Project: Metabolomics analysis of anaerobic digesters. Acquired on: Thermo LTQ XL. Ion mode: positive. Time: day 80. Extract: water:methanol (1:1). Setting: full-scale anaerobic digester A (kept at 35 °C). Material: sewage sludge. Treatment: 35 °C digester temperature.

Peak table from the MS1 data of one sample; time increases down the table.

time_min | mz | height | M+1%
20.58 | 411.321 | 1.1e4 | -
20.58 | 60.057 | 1.0e4 | -
20.58 | 289.113 | 1.0e4 | -
20.58 | 503.376 | 9.9e3 | -
20.59 | 164.102 | 2.0e4 | -
20.59 | 286.106 | 1.6e4 | -
20.61 | 200.027 | 8.3e3 | -
20.62 | 146.099 | 9.6e3 | -
20.64 | 104.992 | 1.2e4 | -
20.64 | 164.098 | 1.1e4 | -
20.64 | 158.985 | 9.4e3 | -
20.64 | 356.352 | 8.2e3 | -
20.65 | 165.109 | 2.5e5 | -
20.65 | 164.095 | 8.8e3 | -
20.67 | 212.086 | 1.1e4 | -
20.67 | 105.042 | 9.5e3 | -
20.67 | 204.995 | 9.3e3 | -
20.71 | 164.107 | 7.6e4 | -
20.71 | 124.095 | 1.3e4 | -
20.71 | 104.992 | 9.6e3 | -
20.73 | 165.109 | 2.5e5 | -
20.73 | 140.001 | 2.4e5 | -
20.73 | 326.069 | 1.2e4 | -
20.73 | 459.350 | 8.0e3 | -
20.74 | 166.106 | 1.6e5 | -
20.74 | 82.970 | 1.1e4 | -
20.74 | 105.042 | 1.0e4 | -
20.76 | 64.015 | 3.2e5 | -
20.77 | 183.047 | 1.2e4 | -
20.79 | 96.921 | 1.4e4 | -
20.80 | 193.142 | 7.8e3 | -
20.80 | 480.279 | 7.7e3 | -
20.82 | 112.895 | 2.6e4 | -
20.82 | 286.120 | 1.9e4 | -
20.82 | 222.163 | 8.3e3 | -
20.82 | 217.049 | 8.3e3 | -
20.82 | 524.305 | 7.9e3 | -
20.83 | 64.015 | 2.8e5 | -
20.83 | 146.980 | 1.0e4 | -
20.83 | 325.068 | 7.5e3 | -
20.85 | 146.094 | 1.5e4 | -
20.86 | 60.057 | 1.2e4 | -
20.86 | 243.287 | 8.9e3 | -
20.86 | 158.986 | 8.2e3 | -
20.86 | 195.122 | 8.1e3 | -
20.86 | 199.180 | 7.6e3 | -
20.88 | 326.066 | 1.6e4 | -
20.88 | 83.060 | 9.8e3 | -
20.88 | 151.096 | 8.1e3 | -
20.89 | 64.015 | 3.0e5 | -
20.89 | 109.076 | 9.2e3 | -
20.91 | 165.109 | 2.7e5 | -
20.91 | 79.990 | 1.4e4 | -
20.91 | 80.993 | 9.9e3 | -
20.92 | 406.202 | 8.7e3 | -
20.94 | 164.140 | 1.1e4 | -
20.94 | 104.992 | 9.4e3 | -
20.95 | 164.106 | 5.9e4 | -
20.95 | 268.103 | 1.3e4 | -
20.95 | 267.172 | 8.4e3 | -
20.97 | 288.117 | 1.2e4 | -
20.98 | 124.094 | 2.0e4 | -
20.98 | 391.224 | 8.5e3 | -
21.00 | 213.934 | 1.1e4 | -
21.00 | 240.999 | 1.0e4 | -
21.00 | 114.893 | 7.7e3 | -
21.03 | 80.993 | 9.7e3 | -
21.03 | 60.057 | 8.9e3 | -
21.03 | 294.929 | 8.3e3 | -
21.04 | 81.988 | 3.3e4 | -
21.04 | 286.122 | 1.3e4 | -
21.06 | 64.015 | 3.3e5 | -
21.06 | 164.105 | 3.8e4 | -
21.06 | 268.097 | 2.5e4 | -
21.06 | 306.263 | 1.4e4 | -
21.06 | 455.347 | 1.3e4 | -
21.06 | 289.113 | 1.0e4 | -
21.06 | 105.042 | 1.0e4 | -
21.06 | 83.060 | 9.9e3 | -
21.06 | 480.280 | 9.6e3 | -
21.07 | 411.321 | 9.4e3 | -
21.07 | 338.967 | 8.0e3 | -
21.09 | 325.073 | 1.6e4 | -
21.09 | 114.091 | 1.5e4 | -
21.09 | 164.120 | 1.2e4 | -
21.10 | 164.107 | 9.2e4 | -
21.10 | 146.093 | 2.3e4 | -
21.10 | 286.107 | 1.9e4 | -
21.12 | 98.975 | 1.1e4 | -
21.12 | 281.189 | 1.0e4 | -
21.12 | 391.284 | 8.3e3 | -
21.12 | 158.985 | 7.9e3 | -
21.12 | 163.133 | 7.9e3 | -
21.15 | 176.139 | 2.7e4 | -
21.15 | 286.120 | 1.9e4 | -
21.15 | 164.094 | 9.4e3 | -
21.15 | 164.126 | 7.8e3 | -
21.15 | 166.116 | 7.6e3 | -
21.16 | 165.109 | 2.9e5 | -
21.16 | 140.001 | 1.9e5 | -
21.16 | 155.154 | 1.1e4 | -
21.16 | 503.376 | 9.4e3 | -
21.16 | 288.118 | 8.1e3 | -
21.16 | 278.955 | 7.8e3 | -
21.18 | 64.015 | 2.8e5 | -
21.18 | 326.067 | 1.2e4 | -
21.18 | 213.934 | 1.0e4 | -
21.18 | 378.321 | 8.1e3 | -
21.19 | 286.106 | 1.7e4 | -
21.19 | 124.086 | 1.1e4 | -
21.19 | 59.073 | 7.5e3 | -
21.22 | 83.060 | 1.0e4 | -
21.22 | 459.351 | 8.3e3 | -
21.24 | 104.992 | 9.7e3 | -
21.25 | 74.096 | 1.1e5 | -
21.27 | 167.110 | 1.0e4 | -
21.30 | 146.099 | 1.3e4 | -
21.31 | 114.091 | 1.3e4 | -
21.31 | 105.042 | 1.1e4 | -
21.33 | 178.125 | 2.5e4 | -
21.36 | 165.109 | 2.4e5 | -
21.36 | 81.988 | 2.8e4 | -
21.37 | 268.098 | 1.8e4 | -
21.37 | 155.154 | 9.8e3 | -
21.39 | 112.895 | 2.3e4 | -
21.39 | 77.071 | 1.1e4 | -
21.40 | 59.059 | 2.1e4 | -
21.40 | 150.094 | 1.4e4 | -
21.40 | 326.068 | 1.2e4 | -
21.40 | 164.079 | 1.0e4 | -
21.40 | 183.047 | 9.6e3 | -
21.40 | 243.287 | 8.1e3 | -
21.42 | 118.086 | 6.4e4 | -
21.42 | 120.966 | 1.8e4 | -
21.42 | 330.336 | 1.2e4 | -
21.43 | 224.128 | 9.5e3 | -
21.43 | 138.938 | 8.2e3 | -
21.45 | 192.141 | 4.8e4 | -
21.45 | 166.114 | 1.7e4 | -
21.45 | 267.172 | 1.3e4 | -
21.45 | 109.076 | 8.9e3 | -
21.45 | 378.321 | 8.4e3 | -
21.46 | 117.113 | 2.4e4 | -
21.46 | 204.141 | 1.5e4 | -
21.46 | 286.108 | 1.2e4 | -
21.48 | 96.921 | 1.0e4 | -
21.49 | 95.060 | 7.9e3 | -
21.51 | 302.305 | 1.0e4 | -
21.51 | 204.995 | 8.4e3 | -
21.52 | 165.109 | 3.2e5 | -
21.52 | 222.163 | 1.2e4 | -
21.52 | 204.016 | 8.8e3 | -
21.52 | 611.355 | 8.2e3 | -
21.52 | 328.321 | 8.0e3 | -
21.54 | 114.091 | 2.3e4 | -
21.54 | 286.122 | 1.1e4 | -
21.55 | 124.095 | 1.4e4 | -
21.55 | 199.180 | 1.1e4 | -
21.55 | 81.044 | 1.0e4 | -
21.55 | 455.350 | 9.5e3 | -
21.58 | 286.107 | 1.9e4 | -
21.58 | 164.140 | 1.4e4 | -
21.60 | 98.975 | 1.2e4 | -
21.61 | 79.990 | 9.2e3 | -
21.61 | 69.044 | 8.7e3 | -
21.61 | 123.090 | 7.9e3 | -
21.63 | 268.103 | 1.3e4 | -
21.63 | 356.353 | 1.0e4 | -
21.63 | 306.264 | 9.6e3 | -
21.64 | 286.120 | 2.0e4 | -
21.66 | 165.109 | 2.9e5 | -
21.67 | 112.895 | 2.0e4 | -
21.69 | 398.002 | 1.3e4 | -
21.72 | 140.001 | 1.2e5 | -
21.75 | 64.015 | 2.7e5 | -
21.75 | 165.109 | 2.7e5 | -
21.76 | 181.028 | 1.9e5 | -
21.76 | 325.073 | 1.3e4 | -
21.78 | 286.122 | 1.2e4 | -
21.79 | 316.986 | 8.5e3 | -
21.81 | 268.097 | 2.3e4 | -
21.81 | 56.049 | 9.8e3 | -
21.81 | 151.096 | 8.4e3 | -
21.84 | 182.031 | 1.2e4 | -
21.84 | 302.305 | 1.2e4 | -
21.85 | 64.015 | 2.6e5 | -
21.85 | 124.095 | 1.1e4 | -
21.85 | 267.171 | 8.2e3 | -
21.88 | 287.117 | 1.1e5 | -
21.88 | 104.992 | 7.7e3 | -
21.90 | 164.171 | 1.7e4 | -
21.91 | 286.119 | 2.7e4 | -
21.91 | 81.987 | 2.7e4 | -
21.91 | 164.049 | 1.6e4 | -
21.91 | 286.106 | 1.1e4 | -
21.91 | 163.968 | 1.0e4 | -
21.93 | 112.895 | 2.0e4 | -
21.94 | 165.109 | 3.0e5 | -
21.94 | 414.323 | 1.0e4 | -
21.96 | 146.093 | 1.7e4 | -
21.96 | 104.992 | 1.2e4 | -
21.96 | 378.321 | 1.0e4 | -
21.97 | 158.996 | 2.7e4 | -
21.99 | 325.072 | 1.1e4 | -
21.99 | 289.113 | 9.4e3 | -
21.99 | 247.209 | 8.3e3 | -
21.99 | 194.117 | 7.5e3 | -
22.00 | 82.052 | 8.4e3 | -
22.02 | 166.106 | 1.9e5 | -
22.02 | 204.141 | 1.2e4 | -
22.02 | 105.042 | 9.4e3 | -
22.03 | 117.113 | 4.7e4 | -
22.03 | 95.060 | 8.1e3 | -
22.05 | 165.109 | 3.1e5 | -
22.05 | 118.086 | 7.4e4 | -
22.05 | 164.140 | 1.1e4 | -
22.06 | 459.351 | 1.1e4 | -
22.08 | 268.103 | 8.3e3 | -
22.09 | 105.042 | 1.3e4 | -
22.11 | 167.110 | 1.2e4 | -
22.11 | 449.216 | 7.5e3 | -
22.15 | 242.087 | 1.3e4 | -
22.15 | 207.159 | 7.9e3 | -
22.15 | 67.029 | 7.7e3 | -
22.17 | 81.988 | 2.9e4 | -
22.17 | 124.086 | 9.6e3 | -
22.17 | 164.124 | 9.0e3 | -
22.17 | 80.993 | 8.7e3 | -
22.17 | 146.980 | 7.9e3 | -
22.18 | 120.966 | 1.7e4 | -
22.18 | 288.117 | 1.3e4 | -
22.18 | 268.098 | 1.2e4 | -
22.18 | 95.024 | 9.8e3 | -
22.18 | 224.128 | 8.3e3 | -
22.18 | 199.180 | 8.1e3 | -
22.20 | 123.091 | 3.5e5 | -
22.20 | 325.073 | 1.3e4 | -
22.21 | 269.097 | 7.7e3 | -
22.23 | 151.096 | 8.5e3 | -
22.26 | 165.109 | 2.9e5 | -
22.26 | 287.117 | 8.8e4 | -
22.26 | 164.080 | 1.6e4 | -
22.26 | 164.140 | 1.4e4 | -
22.26 | 243.287 | 8.3e3 | -
22.27 | 64.015 | 2.7e5 | -
22.27 | 60.057 | 8.5e3 | -
22.27 | 267.172 | 7.8e3 | -
22.31 | 611.355 | 8.6e3 | -
22.32 | 286.121 | 1.4e4 | -
22.34 | 118.086 | 7.5e4 | -
22.34 | 325.069 | 8.5e3 | -
22.35 | 146.094 | 1.9e4 | -
22.35 | 96.921 | 1.2e4 | -
22.37 | 242.284 | 3.1e4 | -
22.37 | 194.117 | 9.8e3 | -
22.37 | 277.104 | 8.9e3 | -
22.38 | 117.113 | 6.4e4 | -
22.38 | 114.091 | 1.3e4 | -
22.38 | 207.159 | 1.2e4 | -
22.38 | 482.404 | 8.0e3 | -
22.40 | 166.106 | 1.6e5 | -
22.40 | 164.107 | 8.3e4 | -
22.40 | 286.106 | 1.5e4 | -
22.40 | 384.082 | 8.7e3 | -
22.46 | 165.109 | 2.5e5 | -
22.47 | 224.128 | 8.6e3 | -
22.47 | 67.029 | 8.1e3 | -
22.50 | 112.896 | 1.5e4 | -
22.50 | 83.060 | 9.6e3 | -
22.52 | 123.091 | 3.8e5 | -
22.52 | 326.067 | 1.1e4 | -
22.53 | 112.895 | 2.8e4 | -
22.53 | 105.042 | 1.1e4 | -
22.53 | 151.096 | 8.8e3 | -
22.55 | 170.128 | 2.4e4 | -
22.55 | 150.094 | 1.2e4 | -
22.56 | 74.096 | 9.8e4 | -
22.56 | 172.152 | 8.1e3 | -
22.58 | 286.122 | 8.7e3 | -
22.59 | 287.117 | 8.7e4 | -
22.59 | 124.095 | 1.2e4 | -
22.61 | 114.091 | 1.3e4 | -
22.62 | 104.992 | 7.6e3 | -
22.65 | 60.044 | 3.7e5 | -
22.65 | 95.024 | 7.7e3 | -
22.67 | 123.091 | 3.7e5 | 2
22.67 | 81.988 | 2.8e4 | -
22.67 | 114.892 | 1.0e4 | -
22.67 | 195.122 | 7.8e3 | -
22.67 | 131.162 | 7.8e3 | -
22.70 | 164.123 | 1.2e4 | -
22.71 | 167.110 | 9.1e3 | -
22.71 | 243.287 | 8.0e3 | -
22.73 | 165.109 | 2.6e5 | -
22.73 | 146.094 | 1.3e4 | -
22.73 | 268.102 | 9.9e3 | -
22.74 | 164.103 | 2.1e4 | -
22.74 | 146.093 | 1.3e4 | -
22.76 | 140.001 | 7.9e4 | -
22.80 | 64.015 | 2.4e5 | -
22.80 | 81.044 | 1.2e4 | -
22.80 | 79.029 | 8.3e3 | -
22.80 | 217.104 | 7.9e3 | -
22.82 | 165.109 | 2.4e5 | -
22.82 | 164.106 | 6.0e4 | -
22.82 | 267.172 | 7.6e3 | -
22.83 | 164.112 | 8.5e4 | -
22.83 | 286.108 | 1.6e4 | -
22.86 | 286.120 | 1.7e4 | -
22.88 | 146.099 | 1.3e4 | -
22.88 | 212.086 | 1.2e4 | -
22.89 | 200.023 | 1.5e5 | -
22.91 | 287.117 | 8.2e4 | -
22.92 | 398.004 | 1.2e4 | -
22.92 | 114.091 | 1.1e4 | -
22.92 | 146.095 | 1.0e4 | -
22.95 | 165.109 | 2.6e5 | -
22.95 | 382.028 | 9.7e3 | -
22.97 | 281.189 | 1.1e4 | -
22.98 | 64.015 | 2.1e5 | -
22.98 | 104.107 | 1.3e4 | -
22.98 | 326.067 | 1.3e4 | -
22.98 | 438.379 | 8.4e3 | -
22.98 | 199.188 | 8.0e3 | -
23.05 | 123.091 | 2.9e5 | -
23.05 | 286.121 | 1.1e4 | -
23.06 | 164.140 | 1.3e4 | -
23.08 | 123.091 | 3.4e5 | -
23.08 | 192.141 | 3.5e4 | -
23.08 | 222.163 | 1.8e4 | -
23.08 | 268.103 | 1.2e4 | -
23.08 | 96.922 | 9.7e3 | -
23.08 | 328.320 | 8.4e3 | -
23.08 | 212.087 | 8.4e3 | -
23.08 | 104.107 | 8.2e3 | -
23.09 | 118.086 | 1.1e5 | -
23.09 | 112.896 | 1.9e4 | -
23.09 | 164.102 | 1.7e4 | -
23.09 | 114.091 | 1.6e4 | -
23.09 | 507.328 | 9.2e3 | -
23.09 | 267.172 | 8.5e3 | -
23.11 | 146.980 | 7.7e3 | -
23.12 | 60.044 | 3.6e5 | -
23.12 | 382.028 | 9.1e3 | -
23.15 | 164.119 | 1.2e4 | -
23.17 | 123.091 | 3.0e5 | -
23.18 | 146.093 | 1.3e4 | -
23.18 | 424.363 | 1.0e4 | -
23.18 | 56.049 | 8.6e3 | -
23.18 | 326.068 | 7.9e3 | -
23.20 | 164.106 | 4.9e4 | -
23.20 | 124.086 | 1.0e4 | -
23.20 | 60.057 | 1.0e4 | -
23.21 | 325.073 | 1.2e4 | -
23.23 | 165.109 | 2.2e5 | 5
23.23 | 286.106 | 9.7e3 | -
23.26 | 326.066 | 8.4e3 | -
23.27 | 64.015 | 2.4e5 | -
23.27 | 287.117 | 8.7e4 | 13
23.27 | 146.094 | 2.2e4 | -
23.27 | 158.154 | 8.8e3 | -
23.27 | 325.068 | 7.6e3 | -
23.29 | 263.178 | 8.9e3 | -
23.30 | 60.044 | 3.9e5 | 1
23.30 | 123.091 | 3.3e5 | -
23.30 | 74.096 | 8.1e4 | -
23.32 | 165.109 | 2.1e5 | 5
23.33 | 507.328 | 8.9e3 | -
23.36 | 482.405 | 1.0e4 | -
23.36 | 79.988 | 9.6e3 | -
23.38 | 164.106 | 3.3e4 | -
23.38 | 297.991 | 8.7e3 | -
23.39 | 64.015 | 2.1e5 | -
23.39 | 164.116 | 2.6e4 | -
23.39 | 164.049 | 1.3e4 | -
23.39 | 105.042 | 1.0e4 | -
23.39 | 399.999 | 7.6e3 | -
23.41 | 60.044 | 3.8e5 | -
23.41 | 81.987 | 1.9e4 | -
23.41 | 463.303 | 1.1e4 | -
23.41 | 547.403 | 9.1e3 | -
23.41 | 328.321 | 8.5e3 | -
23.42 | 118.086 | 9.9e4 | -
23.42 | 104.992 | 1.0e4 | -
23.42 | 150.094 | 8.6e3 | -
23.45 | 165.109 | 2.0e5 | -
23.45 | 326.067 | 1.1e4 | -
23.45 | 449.216 | 9.0e3 | -
23.47 | 247.209 | 7.5e3 | -
23.47 | 286.123 | 7.5e3 | -
23.48 | 178.125 | 1.8e4 | -
23.48 | 96.922 | 8.2e3 | -
23.50 | 83.060 | 1.0e4 | -
23.51 | 60.044 | 3.2e5 | -
23.51 | 165.109 | 1.8e5 | -
23.51 | 164.100 | 1.2e4 | -
23.51 | 124.095 | 1.0e4 | -
23.53 | 81.988 | 2.0e4 | -
23.53 | 286.120 | 1.4e4 | -
23.54 | 288.117 | 7.7e3 | -
